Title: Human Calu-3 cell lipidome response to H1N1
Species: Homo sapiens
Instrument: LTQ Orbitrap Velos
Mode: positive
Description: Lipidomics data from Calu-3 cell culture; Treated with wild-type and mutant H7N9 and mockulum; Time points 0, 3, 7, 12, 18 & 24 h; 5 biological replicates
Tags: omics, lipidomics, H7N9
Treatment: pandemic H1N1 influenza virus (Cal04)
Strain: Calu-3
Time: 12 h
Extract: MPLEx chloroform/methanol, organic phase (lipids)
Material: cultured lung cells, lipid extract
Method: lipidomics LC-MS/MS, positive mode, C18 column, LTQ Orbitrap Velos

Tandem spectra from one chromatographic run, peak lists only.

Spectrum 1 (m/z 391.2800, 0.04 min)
279.078 100
148.909 81
113.079 27
261.009 27
166.935 18
373.056 2
350.923 2

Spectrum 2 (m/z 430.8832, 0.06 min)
320.893 100
318.915 48
208.906 11
210.900 5

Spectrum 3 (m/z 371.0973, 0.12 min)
355.090 100
259.179 44
241.130 14
129.020 11
147.021 10
353.085 3
283.053 2

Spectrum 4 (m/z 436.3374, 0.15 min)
98.983 100
409.782 18
210.947 17
212.944 11
105.069 7
318.855 6
320.850 6
149.022 4
419.779 3
348.023 3
371.741 3
100.988 3
368.891 3
322.911 2
324.909 2
211.951 2

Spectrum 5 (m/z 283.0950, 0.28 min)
265.177 100
247.154 37
266.064 13
241.933 9
255.154 8
177.113 7
248.300 6
155.051 5
241.020 5
195.195 5
151.145 4
223.081 4
133.043 4
141.082 4
199.129 4
237.182 4
185.049 3
165.198 3
146.994 3
135.182 3
238.013 2
121.079 2

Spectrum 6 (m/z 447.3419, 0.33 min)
431.120 100
289.146 96
141.120 62
307.217 46
430.003 24
99.103 20
429.113 15
149.017 15
384.140 12
406.752 12
131.172 7
292.938 6
386.839 6
419.432 5
242.143 5
352.728 5
166.934 5
406.062 5
384.782 4
155.109 4
402.211 4
402.984 4

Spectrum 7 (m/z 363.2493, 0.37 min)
247.034 100
99.058 28
345.022 18
265.149 16
149.011 16
321.791 6
281.241 2
346.172 2

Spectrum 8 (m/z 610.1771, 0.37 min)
355.066 100
221.082 33
285.006 26
281.048 19
149.043 18
299.058 17
400.978 12
239.092 11
415.031 10
418.990 5
266.996 5
344.974 5
147.064 2
167.054 2

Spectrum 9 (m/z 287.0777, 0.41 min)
177.051 100
269.156 21
270.317 14
245.806 8
205.046 4
227.187 3
188.077 3
203.132 3
224.151 3
95.086 3
241.235 3
246.913 2
223.001 2
159.089 2

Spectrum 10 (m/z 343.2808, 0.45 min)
320.851 100
330.846 27
319.854 11
316.854 10
229.921 10
302.840 5
243.097 5
240.229 5
318.853 5
280.807 4
231.921 4
326.849 3
138.992 3
195.111 3
315.144 3
138.183 3
143.008 3
111.857 3
142.079 2
91.880 2

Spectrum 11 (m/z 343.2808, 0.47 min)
231.125 100
119.083 45
243.150 43
325.160 30
240.295 27
326.397 17
302.013 14
302.879 12
230.136 10
101.002 9
283.303 6
279.705 5
299.223 4
285.899 4
287.118 4
165.205 4
316.010 3
263.029 3
272.142 3
153.073 3
269.123 2

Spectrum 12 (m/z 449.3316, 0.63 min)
409.783 100
358.895 33
360.893 30
419.778 25
109.075 15
318.853 13
320.852 13
181.030 10
408.785 9
179.034 8
158.800 7
106.880 6
443.134 6
280.290 6
238.006 5
279.131 5
100.037 5

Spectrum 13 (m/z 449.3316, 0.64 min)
431.501 100
432.355 56
408.796 35
433.351 23
405.177 20
315.065 17
361.364 14
413.860 13
309.137 11
393.018 10
290.148 10
193.108 10
276.163 9
389.849 8
179.011 7
388.976 7
297.934 7
364.112 7
142.163 7
264.929 7
168.200 6
332.763 6

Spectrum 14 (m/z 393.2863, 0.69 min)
281.145 100
375.010 78
280.206 71
148.982 52
149.963 49
376.009 38
365.912 35
150.968 31
263.157 26
262.160 24
357.140 20
330.850 19
329.833 19
166.997 17
113.147 15
352.859 13
114.135 12
333.062 12
376.908 11
384.759 10
369.791 10
366.924 10

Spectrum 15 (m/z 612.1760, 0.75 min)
357.064 100
355.065 53
221.081 35
356.067 28
149.043 24
285.005 19
287.004 17
299.058 15
223.079 13
402.977 13
301.057 13
286.007 12
417.032 11
239.091 11
281.049 10
283.044 10
300.063 9
229.920 8
510.345 6
318.855 6
405.150 5
222.083 5

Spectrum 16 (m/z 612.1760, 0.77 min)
357.018 100
355.087 40
356.019 38
594.947 10
373.157 8
593.911 8
281.141 8
371.049 5
578.998 5
282.931 4
267.051 4
425.695 4
580.922 3
552.822 3
221.086 3
372.136 3
547.981 2
549.015 2
476.119 2
489.035 2
416.990 2
426.445 2

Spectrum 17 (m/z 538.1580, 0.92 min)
520.976 100
505.095 33
282.975 13
281.041 10
477.848 3
281.971 3
529.301 3
494.778 3
474.910 3
477.023 3
504.219 2
521.970 2
420.778 2

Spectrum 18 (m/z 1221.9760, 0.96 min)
1221.974 100
1185.231 9
619.155 5
1152.729 4
1190.835 4
843.637 4
517.669 4
442.769 4
1191.111 4
596.860 4
270.075 4
294.989 4
910.198 4
980.700 4
166.989 4
283.092 4
891.159 4
462.504 4
120.838 3
162.989 3
290.833 3

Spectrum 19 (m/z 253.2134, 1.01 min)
229.921 100
239.916 31
253.213 18
211.910 7
235.203 4
217.193 4
109.100 3
95.085 3
138.991 3
235.168 2

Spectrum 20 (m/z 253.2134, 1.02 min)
235.187 100
217.093 28
195.076 13
193.132 12
197.169 11
211.064 11
236.118 8
225.165 8
207.174 8
175.058 7
191.151 4
111.110 4
119.032 3
149.145 3
154.945 3
211.857 3
218.062 3
125.030 2
113.130 2
179.195 2
71.035 2
123.134 2

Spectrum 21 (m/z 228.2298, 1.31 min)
210.062 100
211.259 42
193.209 41
192.185 36
186.191 14
158.149 12
175.159 11
165.002 11
135.115 11
126.111 10
111.117 9
142.133 9
146.930 5
184.126 4
128.140 4

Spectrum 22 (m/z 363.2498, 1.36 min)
247.054 100
99.055 46
148.906 28
265.100 27
344.978 13
302.884 7
321.771 6
346.045 6
319.014 3
320.344 2
305.178 2
300.996 2
291.032 2
322.715 2
336.081 2

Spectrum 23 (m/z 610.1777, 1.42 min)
355.066 100
285.006 88
221.082 54
149.043 48
281.048 34
299.058 34
400.980 28
266.996 18
239.092 18
344.973 13
418.990 10
167.054 7
268.976 6
415.034 5
225.040 5
515.181 3
318.849 3
598.748 3
411.886 2
423.281 2
591.478 2
233.170 2

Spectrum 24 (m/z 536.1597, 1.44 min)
281.048 100
299.058 99
149.043 63
415.032 53
344.972 21
359.024 16
221.081 14
167.053 11
223.061 10
341.014 10
326.962 7
227.924 7
239.092 6
267.965 5
147.064 5
225.041 4
355.066 4
503.100 3
229.920 3
269.961 3
407.784 2

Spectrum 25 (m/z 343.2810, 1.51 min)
320.851 100
330.846 29
316.853 12
319.854 12
229.920 9
231.920 7
318.852 6
302.844 5
240.231 5
243.096 4
239.914 4
144.061 4
143.011 4
197.013 3
129.036 3
218.908 3
192.205 3

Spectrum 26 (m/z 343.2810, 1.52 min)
231.145 100
119.044 50
243.077 44
325.137 37
101.018 23
245.205 18
325.927 18
280.011 15
240.284 14
298.783 13
302.897 10
300.131 10
298.042 8
301.320 7
239.031 6
327.189 6
253.115 5
173.187 5
296.119 5
269.174 4
301.956 4
280.893 4

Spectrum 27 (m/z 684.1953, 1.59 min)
359.024 100
341.014 87
355.066 71
221.082 49
429.084 41
225.040 32
149.043 32
285.006 23
239.092 17
299.060 16
281.048 13
400.981 12
418.991 10
223.061 8
474.999 6
167.053 6
266.992 5
329.736 5
295.184 4
635.654 4
289.312 4
222.009 4

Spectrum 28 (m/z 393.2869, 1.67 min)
281.099 100
280.204 71
375.099 71
149.018 53
149.936 51
376.027 44
352.901 40
151.055 29
329.883 26
167.971 25
167.011 23
348.951 22
332.793 22
351.755 19
357.000 15
262.276 15
383.786 12
334.008 12
335.912 11
233.235 10
331.061 10
168.947 10

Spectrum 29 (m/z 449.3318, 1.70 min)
432.044 100
431.125 73
408.850 49
433.365 28
407.765 28
364.881 23
342.898 21
385.221 18
389.056 17
387.088 17
432.758 16
389.864 15
291.126 15
390.663 14
405.122 14
407.067 13
404.038 13
422.950 12
149.058 10
363.919 10
370.030 10
263.067 9

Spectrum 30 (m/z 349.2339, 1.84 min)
233.133 100
331.201 93
149.051 67
247.134 67
307.939 25
265.149 23
251.191 22
305.004 20
313.180 17
195.202 14
314.289 13
333.184 11
242.902 11
332.104 11
286.075 9
264.095 9
267.923 8
287.917 8
263.043 8
124.011 8
289.209 7
306.009 7

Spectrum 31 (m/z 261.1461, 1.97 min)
216.911 100
243.147 84
244.261 40
205.019 39
218.851 34
215.088 29
219.857 29
187.007 22
184.123 19
225.266 18
189.205 15
165.126 14
174.168 13
199.000 12
191.116 12
167.053 11
173.095 9
148.935 9
119.051 8
233.078 8
201.117 6
203.245 4

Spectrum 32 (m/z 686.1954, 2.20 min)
431.062 100
429.073 73
430.119 44
667.988 34
343.083 32
625.714 23
355.062 12
357.149 12
668.759 11
600.411 10
341.026 8
606.424 7
622.836 7
653.406 7
669.674 7
446.178 6
624.600 6
660.684 5
465.478 5
642.771 5
642.046 5
453.288 5

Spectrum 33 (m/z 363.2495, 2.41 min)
247.144 100
345.146 22
149.003 20
265.162 18
303.080 4
346.027 3
248.206 3

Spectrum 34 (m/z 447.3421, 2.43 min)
430.987 100
289.077 96
307.203 63
141.083 55
428.856 22
293.262 11
99.120 9
148.915 9
85.091 8
403.313 8
374.155 7
327.142 7
358.308 7
343.145 6
328.111 6
166.970 6
390.271 6
286.901 5
363.108 5
401.332 4
398.007 4
439.189 4

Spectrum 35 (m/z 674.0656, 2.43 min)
277.009 100
323.015 92
222.933 24
369.001 23
279.024 15
249.013 13
219.975 12
162.991 12
295.019 11
324.004 11
251.030 10
305.969 10
322.981 9
192.964 9
235.982 9
266.988 6
248.973 6
142.030 5
370.008 5
306.978 4
245.056 4
170.025 4

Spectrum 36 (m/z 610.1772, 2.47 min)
355.066 100
221.082 29
285.006 24
149.043 17
299.058 16
281.048 15
400.980 13
239.092 11
415.032 9
418.990 9
266.996 4
344.973 3
227.923 3
318.853 3
229.921 2
316.851 2

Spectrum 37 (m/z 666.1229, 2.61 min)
649.065 100
544.024 31
526.037 15
543.075 9
525.073 9
347.969 4
524.107 3
650.047 3

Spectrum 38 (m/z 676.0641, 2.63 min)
371.012 100
369.034 21
658.424 16
659.602 12
657.553 12
325.042 11
641.549 8
505.172 8
639.325 7
547.256 5
613.602 5
618.372 5
546.327 5
326.104 5
604.196 5
372.147 4
632.331 3
281.016 3
253.194 3
578.486 3
370.106 3
354.081 2

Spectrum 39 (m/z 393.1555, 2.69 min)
337.008 100
375.152 34
365.863 12
361.081 11
357.097 10
337.963 9
347.279 5
365.165 4
376.215 3
331.034 3
281.238 3
295.030 3
349.146 3
273.113 2
357.956 2

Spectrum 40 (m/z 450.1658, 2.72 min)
116.069 100
394.086 48
338.023 20
393.082 13
337.020 12
260.990 4

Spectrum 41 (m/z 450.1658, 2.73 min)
394.083 100
116.005 60
393.086 27
432.378 4
159.996 4
291.064 4
335.143 4
387.271 3
433.272 3

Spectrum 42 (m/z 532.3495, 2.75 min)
375.168 100
431.230 71
487.292 24
319.106 5
532.349 3

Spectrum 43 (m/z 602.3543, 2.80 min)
487.342 100
584.480 22
585.450 15
414.340 9
431.276 7
536.167 6
583.737 5
567.369 5
542.312 5
539.382 4
522.301 3
557.238 3
415.297 2
545.287 2

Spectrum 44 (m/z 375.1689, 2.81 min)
319.106 100
375.168 58
263.044 49

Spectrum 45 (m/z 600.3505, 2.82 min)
583.428 100
544.274 56
582.419 34
418.128 14
558.188 11
502.375 11
412.179 10
371.255 10
463.269 9
494.288 9
370.382 7
227.082 7
450.993 7
536.225 6
313.275 6
461.902 5
359.428 5
487.325 5
597.334 5
556.357 5
341.122 4
369.190 4

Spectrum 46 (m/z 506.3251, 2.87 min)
377.174 100
376.171 64
433.235 64
489.300 17
432.234 15
375.161 14
108.043 7
320.111 7
321.114 4
431.214 4
319.093 3
208.089 3
307.952 3
288.226 3
106.881 3
117.851 3
333.724 3
205.120 3
292.057 3
491.984 3
222.860 2
298.361 2

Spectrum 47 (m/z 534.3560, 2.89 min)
377.174 100
376.172 83
433.236 20
375.167 20
320.109 17
321.112 14
432.231 10
319.105 6
478.126 3

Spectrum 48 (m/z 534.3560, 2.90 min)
489.321 100
488.399 17
433.228 16
432.239 9

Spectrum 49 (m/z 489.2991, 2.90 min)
377.174 100
376.172 67
433.236 18
321.111 13
320.110 13
375.167 11
319.104 5
432.230 3

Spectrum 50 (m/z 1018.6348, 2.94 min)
1000.919 100
935.245 39
999.770 34
533.146 24
849.579 17
990.498 16
775.399 14
983.753 14
651.315 14
869.408 13
571.370 13
947.529 11
982.314 10
883.414 10
785.557 10
925.001 10
1001.616 9
845.286 9
605.472 9
906.486 9
719.465 8
913.553 8

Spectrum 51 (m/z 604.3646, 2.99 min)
487.380 100
587.497 45
265.280 32
586.275 29
321.275 19
319.150 18
266.218 16
341.351 16
263.154 15
541.437 11
191.144 10
135.068 10
431.251 10
530.520 9
288.222 8
533.356 8
293.261 8
461.150 7
306.256 7
289.213 7
598.471 6
154.008 6

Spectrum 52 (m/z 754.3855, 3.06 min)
267.959 100
736.740 34
735.899 29
737.430 25
392.355 13
393.400 12
719.430 9
613.510 7
617.541 7
639.351 5
364.308 5
674.625 5
415.974 4
488.423 4
431.229 4
691.350 4
407.219 4
677.609 4
619.327 4
522.958 4
673.462 4
696.579 3

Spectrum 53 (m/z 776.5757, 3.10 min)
184.026 100
758.513 45
591.488 29
392.286 23
759.400 23
185.035 15
390.367 10
760.609 9
748.628 8
639.977 8
646.782 8
741.148 7
729.518 7
261.147 7
353.332 6
660.423 6
608.609 5
636.862 5
767.907 4
627.911 4
561.298 4
592.471 3

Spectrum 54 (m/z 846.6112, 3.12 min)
801.647 100
661.773 58
828.553 43
829.634 27
549.620 20
810.603 19
573.621 18
575.909 13
561.465 11
519.420 10
505.246 10
783.543 9
591.641 9
495.136 9
617.455 8
620.589 8
590.752 8
819.523 8
814.560 7
780.578 7
786.617 6
345.186 6

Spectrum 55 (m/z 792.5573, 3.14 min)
774.761 100
651.520 53
607.586 38
783.023 23
732.375 23
775.541 17
184.170 17
757.462 15
538.961 14
756.575 14
692.487 13
322.279 12
587.704 12
591.374 11
655.529 11
751.482 11
532.527 10
613.091 10
492.097 10
234.890 9
776.411 9
783.886 9

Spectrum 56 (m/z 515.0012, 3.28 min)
186.993 100
268.995 47
104.991 38
128.952 4

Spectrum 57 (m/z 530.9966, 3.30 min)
128.952 100
226.986 70
268.995 34
144.984 21
202.165 19
90.880 19
349.223 19
335.658 19
420.035 19
318.886 19
149.997 18
316.957 18
346.039 18
433.070 18
343.243 17
287.777 16

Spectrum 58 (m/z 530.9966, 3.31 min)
487.037 100
473.062 29
449.102 14
500.100 12
499.357 9
513.979 9
502.230 7
512.932 6
469.095 6
366.985 5
485.973 5
355.272 4
501.298 4
399.278 4
471.120 4
369.226 3
375.165 3
480.059 2
289.131 2
411.058 2
424.286 2

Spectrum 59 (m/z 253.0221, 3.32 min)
235.115 100
170.960 65
217.199 16
193.107 15
187.008 12
195.159 10
222.969 8
104.988 7
169.069 7
123.062 6
236.052 5
177.107 5
137.112 5
179.219 4
147.091 4
183.071 4
221.095 4
174.932 4
197.068 3
157.167 3
209.154 3
118.968 3

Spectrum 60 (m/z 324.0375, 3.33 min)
160.033 100
128.952 38
213.020 33
214.003 19
227.922 7
231.028 7
134.016 7
150.012 7
281.125 6
197.047 5
269.200 5
218.833 5
91.914 4
191.233 4
96.124 4
306.263 4

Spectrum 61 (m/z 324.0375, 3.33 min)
307.235 100
306.049 82
280.208 70
160.143 61
264.069 50
278.226 30
208.805 22
242.067 19
213.007 18
126.161 17
206.955 16
220.111 14
264.942 14
191.220 13
295.205 12
133.059 12
210.058 11
247.106 10
271.241 9
241.077 8
210.927 8
144.121 7

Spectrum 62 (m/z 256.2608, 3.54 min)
238.202 100
239.211 52
220.156 21
214.259 9
174.184 4
171.202 4
138.141 4
87.122 3
159.050 3
210.153 3
157.125 3
172.034 3
186.217 3
206.187 3
211.969 2
109.053 2

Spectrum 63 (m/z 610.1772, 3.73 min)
355.066 100
285.006 95
221.081 59
149.043 49
281.048 41
299.059 37
400.980 29
239.092 27
266.996 21
344.972 19
418.991 14
415.034 11
225.040 9
167.053 7
268.976 6
326.962 5
133.085 3
341.017 3
558.724 3
210.047 3
285.189 3
466.316 3
